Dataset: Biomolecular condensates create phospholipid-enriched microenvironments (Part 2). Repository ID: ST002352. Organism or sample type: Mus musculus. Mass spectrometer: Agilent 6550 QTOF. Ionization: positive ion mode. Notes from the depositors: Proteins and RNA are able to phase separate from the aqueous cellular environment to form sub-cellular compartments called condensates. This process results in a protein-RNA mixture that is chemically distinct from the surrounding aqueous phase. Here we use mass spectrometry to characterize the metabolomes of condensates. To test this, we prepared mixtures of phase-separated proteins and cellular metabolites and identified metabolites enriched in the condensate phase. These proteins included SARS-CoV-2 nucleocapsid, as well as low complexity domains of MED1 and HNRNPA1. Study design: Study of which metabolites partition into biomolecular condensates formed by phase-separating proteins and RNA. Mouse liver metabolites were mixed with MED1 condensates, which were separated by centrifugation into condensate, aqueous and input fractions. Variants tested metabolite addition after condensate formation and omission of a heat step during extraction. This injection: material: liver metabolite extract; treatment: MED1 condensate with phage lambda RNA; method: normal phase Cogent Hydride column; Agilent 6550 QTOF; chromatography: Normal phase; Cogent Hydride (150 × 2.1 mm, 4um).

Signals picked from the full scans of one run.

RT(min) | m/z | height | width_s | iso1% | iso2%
1.25 | 500.3 | 1.6e5 | 7 | 29 | -
1.27 | 927.4 | 1.6e5 | 8 | 61 | 20
1.27 | 792.6 | 1.4e5 | 6 | 56 | 17
1.28 | 869.4 | 3.0e6 | 7 | 55 | 16
1.28 | 801.6 | 1.4e5 | 9 | 51 | 16
1.28 | 1177.5 | 6.0e4 | 10 | 65 | 27
1.30 | 663.5 | 3.9e6 | 8 | 45 | 10
1.30 | 680.5 | 2.3e5 | 8 | 45 | 11
1.30 | 1345.1 | 1.5e5 | 4 | 58 | -
1.30 | 1345.6 | 1.4e5 | 5 | 30 | -
1.30 | 1344.6 | 9.3e4 | 5 | - | -
1.32 | 885.4 | 3.1e6 | 9 | 56 | 17
1.32 | 902.4 | 8.3e5 | 9 | 62 | 17
1.32 | 902.9 | 5.8e4 | 5 | - | -
1.32 | 623.4 | 4.8e4 | 6 | 38 | -
1.33 | 654.3 | 2.5e5 | 7 | 36 | 8
1.33 | 721.5 | 2.1e5 | 9 | 48 | 14
1.33 | 647.5 | 1.8e5 | 8 | 46 | 10
1.33 | 637.3 | 9.5e4 | 7 | 36 | -
1.33 | 943.4 | 9.3e4 | 9 | 66 | 22
1.35 | 420.3 | 2.5e5 | 6 | 25 | 7
1.35 | 473.3 | 9.6e4 | 5 | 38 | 21
1.35 | 442.3 | 6.2e4 | 5 | - | -
1.35 | 710.2 | 4.1e4 | 6 | - | -
1.37 | 313.1 | 8.1e4 | 5 | 23 | -
1.37 | 313.3 | 4.6e4 | 6 | - | -
1.38 | 438.3 | 2.3e5 | 5 | 9 | 14
1.38 | 579.5 | 1.2e5 | 4 | - | -
1.38 | 327.1 | 8.6e4 | 5 | - | -
1.38 | 149.0 | 8.2e4 | 6 | - | -
1.38 | 561.5 | 6.2e4 | 4 | - | -
1.38 | 325.3 | 5.6e4 | 6 | 26 | -
1.38 | 439.3 | 5.5e4 | 4 | - | -
1.38 | 163.1 | 5.1e4 | 4 | - | -
1.40 | 502.3 | 1.2e6 | 4 | 30 | 7
1.40 | 485.3 | 9.8e5 | 4 | 30 | 7
1.40 | 543.3 | 2.4e5 | 4 | 33 | -
1.40 | 392.3 | 1.3e5 | 5 | - | -
1.40 | 337.2 | 6.2e4 | 6 | - | -
1.40 | 339.3 | 5.5e4 | 7 | - | -
1.40 | 530.3 | 5.0e4 | 6 | 43 | -
1.42 | 452.3 | 5.6e5 | 5 | 23 | 9
1.42 | 403.3 | 5.5e4 | 8 | - | -
1.43 | 393.3 | 1.5e7 | 6 | 24 | 3
1.43 | 376.3 | 6.1e6 | 6 | 21 | 3
1.43 | 751.5 | 3.2e5 | 5 | 48 | 12
1.43 | 366.4 | 1.5e5 | 6 | 26 | -
1.43 | 434.3 | 1.4e5 | 8 | 30 | -
1.43 | 401.3 | 1.2e5 | 6 | 28 | -
1.43 | 768.5 | 1.1e5 | 5 | 44 | -
1.43 | 421.3 | 8.6e4 | 11 | 28 | -
1.43 | 696.2 | 5.5e4 | 5 | 31 | -
1.43 | 414.2 | 4.4e4 | 6 | - | -
1.45 | 209.2 | 1.4e5 | 4 | - | -
1.45 | 198.2 | 1.0e5 | 7 | - | -
1.45 | 267.1 | 5.6e4 | 9 | - | -
1.45 | 321.3 | 4.9e4 | 4 | - | -
1.45 | 337.3 | 4.6e4 | 8 | - | -
1.45 | 211.2 | 4.5e4 | 5 | - | -
1.47 | 338.3 | 1.0e7 | 8 | 22 | 3
1.47 | 675.7 | 1.3e6 | 8 | 48 | 12
1.47 | 226.2 | 1.1e6 | 7 | 16 | -
1.47 | 228.2 | 6.9e5 | 7 | 14 | -
1.47 | 244.2 | 3.8e5 | 7 | 15 | -
1.47 | 208.2 | 1.6e5 | 7 | - | -
1.47 | 444.4 | 1.0e5 | 8 | - | -
1.47 | 399.2 | 9.8e4 | 6 | 22 | -
1.47 | 417.3 | 6.6e4 | 6 | - | -
1.47 | 191.1 | 6.5e4 | 8 | - | -
1.47 | 173.1 | 5.6e4 | 7 | - | -
1.47 | 254.2 | 5.3e4 | 9 | - | -
1.48 | 310.3 | 2.9e5 | 8 | - | -
1.48 | 354.3 | 2.1e5 | 3 | 26 | 14
1.48 | 282.3 | 9.3e4 | 4 | - | -
1.48 | 334.3 | 8.3e4 | 5 | - | -
1.48 | 368.3 | 6.6e4 | 5 | - | -
1.48 | 673.7 | 4.8e4 | 7 | 49 | -
1.48 | 109.1 | 4.7e4 | 14 | - | -
1.50 | 336.3 | 5.4e5 | 5 | 28 | -
1.50 | 352.3 | 3.1e5 | 7 | 26 | -
1.50 | 415.2 | 2.0e5 | 9 | 25 | -
1.50 | 432.2 | 1.0e5 | 10 | 29 | -
1.50 | 200.2 | 5.8e4 | 7 | - | -
1.52 | 387.2 | 9.7e5 | 5 | 5 | 4
1.52 | 404.2 | 4.7e5 | 5 | 25 | 5
1.52 | 388.2 | 2.3e5 | 5 | 15 | -
1.52 | 172.1 | 1.3e5 | 6 | - | -
1.52 | 170.1 | 1.2e5 | 7 | 10 | -
1.52 | 445.2 | 9.6e4 | 6 | 31 | -
1.52 | 480.3 | 9.1e4 | 4 | 30 | -
1.52 | 212.2 | 8.4e4 | 7 | - | -
1.52 | 533.3 | 6.9e4 | 4 | - | -
1.52 | 188.1 | 6.1e4 | 6 | - | -
1.52 | 409.3 | 6.0e4 | 6 | 32 | 27
1.52 | 230.2 | 5.8e4 | 8 | - | -
1.52 | 667.6 | 5.2e4 | 5 | 41 | -
1.52 | 498.3 | 4.9e4 | 4 | - | -
1.52 | 153.1 | 4.7e4 | 10 | - | -
1.52 | 105.1 | 4.1e4 | 6 | - | -
1.53 | 350.3 | 1.1e5 | 6 | 26 | -
1.53 | 333.3 | 6.8e4 | 4 | - | -
1.53 | 324.3 | 4.3e4 | 5 | - | -
1.55 | 448.4 | 9.1e4 | 4 | - | -
1.57 | 298.3 | 2.3e5 | 6 | 22 | 12
1.57 | 296.3 | 1.9e5 | 5 | 25 | 8
1.57 | 417.3 | 1.7e5 | 7 | 33 | -
1.57 | 370.3 | 1.2e5 | 8 | 31 | 26
1.57 | 400.3 | 1.1e5 | 6 | 27 | -
1.57 | 376.3 | 1.0e5 | 5 | - | -
1.57 | 308.3 | 6.2e4 | 8 | 24 | -
1.57 | 297.2 | 6.0e4 | 11 | 26 | -
1.57 | 422.4 | 5.0e4 | 5 | 42 | -
1.57 | 283.2 | 4.8e4 | 10 | - | -
1.58 | 394.3 | 3.1e5 | 6 | 27 | 5
1.58 | 256.2 | 1.1e5 | 5 | 22 | 20
1.58 | 377.3 | 1.0e5 | 6 | 25 | -
1.58 | 492.4 | 8.0e4 | 4 | - | -
1.58 | 269.2 | 6.0e4 | 13 | 21 | -
1.58 | 165.1 | 5.9e4 | 6 | - | -
1.58 | 420.3 | 5.8e4 | 4 | - | -
1.58 | 255.2 | 5.7e4 | 14 | - | -
1.58 | 269.2 | 5.7e4 | 9 | 22 | -
1.58 | 281.2 | 5.1e4 | 12 | - | -
1.58 | 227.2 | 4.6e4 | 10 | - | -
1.58 | 255.2 | 4.5e4 | 13 | - | -
1.58 | 97.1 | 4.4e4 | 15 | - | -
1.58 | 241.2 | 4.4e4 | 12 | - | -
1.58 | 325.3 | 4.4e4 | 14 | - | -
1.58 | 95.1 | 4.1e4 | 19 | - | -
1.58 | 429.4 | 4.0e4 | 5 | 42 | -
1.60 | 280.3 | 2.6e5 | 7 | 23 | -
1.60 | 300.3 | 1.2e5 | 5 | 21 | 16
1.60 | 372.3 | 9.0e4 | 6 | 13 | 11
1.60 | 380.3 | 5.7e4 | 5 | 21 | 20
1.60 | 508.5 | 5.4e4 | 4 | - | -
1.60 | 242.2 | 5.2e4 | 7 | - | -
1.60 | 386.3 | 4.6e4 | 10 | - | -
1.60 | 444.4 | 4.0e4 | 8 | - | -
1.62 | 382.0 | 9.3e4 | 22 | 16 | -
1.62 | 466.4 | 9.0e4 | 4 | 35 | -
1.62 | 439.4 | 5.7e4 | 5 | - | -
1.62 | 384.0 | 4.2e4 | 13 | - | -
1.62 | 458.3 | 4.0e4 | 6 | 48 | -
1.63 | 228.2 | 6.4e5 | 6 | 15 | -
1.63 | 444.3 | 2.2e5 | 4 | 28 | -
1.63 | 420.3 | 9.9e4 | 4 | - | -
1.63 | 347.2 | 5.5e4 | 6 | - | -
1.63 | 283.1 | 5.1e4 | 10 | - | -
1.63 | 536.4 | 5.0e4 | 4 | - | -
1.63 | 272.2 | 4.8e4 | 8 | 26 | -
1.63 | 243.1 | 4.2e4 | 11 | - | -
1.65 | 438.4 | 5.1e5 | 5 | 25 | -
1.65 | 251.0 | 4.2e5 | 11 | 3 | -
1.65 | 452.4 | 5.2e4 | 5 | 36 | -
1.67 | 214.2 | 2.1e5 | 5 | - | -
1.67 | 424.4 | 1.1e5 | 4 | 32 | -
1.67 | 648.4 | 1.0e5 | 5 | 38 | -
1.67 | 59.1 | 9.9e4 | 9 | - | -
1.67 | 552.5 | 8.2e4 | 3 | - | -
1.67 | 279.1 | 5.2e4 | 4 | - | -
1.67 | 314.3 | 5.0e4 | 9 | - | -
1.67 | 359.3 | 4.4e4 | 6 | - | -
1.68 | 488.4 | 2.8e5 | 4 | - | -
1.68 | 577.5 | 2.5e5 | 4 | - | -
1.68 | 603.5 | 1.9e5 | 5 | 44 | -
1.68 | 181.0 | 1.9e5 | 4 | - | -
1.68 | 464.3 | 1.6e5 | 6 | 30 | 29
1.68 | 200.2 | 1.2e5 | 4 | - | -
1.68 | 510.4 | 9.0e4 | 4 | - | -
1.68 | 198.1 | 6.4e4 | 6 | - | -
1.68 | 502.4 | 5.8e4 | 3 | - | -
1.68 | 538.3 | 5.1e4 | 7 | - | -
1.68 | 239.1 | 4.1e4 | 4 | - | -
1.70 | 482.4 | 5.6e5 | 4 | 27 | -
1.70 | 526.4 | 5.0e5 | 3 | 30 | -
1.70 | 440.3 | 2.4e5 | 4 | 30 | -
1.70 | 532.4 | 2.3e5 | 3 | - | -
1.70 | 549.5 | 2.0e5 | 4 | - | -
1.70 | 554.3 | 1.5e5 | 6 | 29 | 16
1.70 | 468.4 | 1.1e5 | 4 | - | -
1.70 | 650.4 | 9.9e4 | 3 | - | -
1.70 | 516.2 | 9.8e4 | 7 | - | -
1.70 | 512.4 | 9.0e4 | 3 | - | -
1.70 | 387.3 | 8.4e4 | 4 | - | -
1.70 | 496.4 | 5.1e4 | 4 | - | -
1.70 | 401.3 | 5.0e4 | 11 | 33 | -
1.70 | 369.3 | 4.8e4 | 6 | - | -
1.72 | 533.3 | 1.5e6 | 4 | 28 | 8
1.72 | 577.5 | 1.1e6 | 3 | 16 | 8
1.72 | 480.3 | 1.1e6 | 4 | 27 | 9
1.72 | 603.5 | 9.2e5 | 3 | 42 | 11
1.72 | 498.3 | 6.5e5 | 4 | 29 | 17
1.72 | 575.5 | 4.5e5 | 4 | 18 | -
1.72 | 516.3 | 4.1e5 | 4 | 29 | 9
1.72 | 570.5 | 3.7e5 | 4 | 35 | -
1.72 | 792.6 | 3.6e5 | 4 | 49 | 14
1.72 | 766.6 | 2.8e5 | 4 | 42 | -
1.72 | 315.1 | 2.7e5 | 32 | 14 | -
1.72 | 462.3 | 2.5e5 | 4 | 35 | -
1.72 | 550.5 | 1.7e5 | 4 | - | -
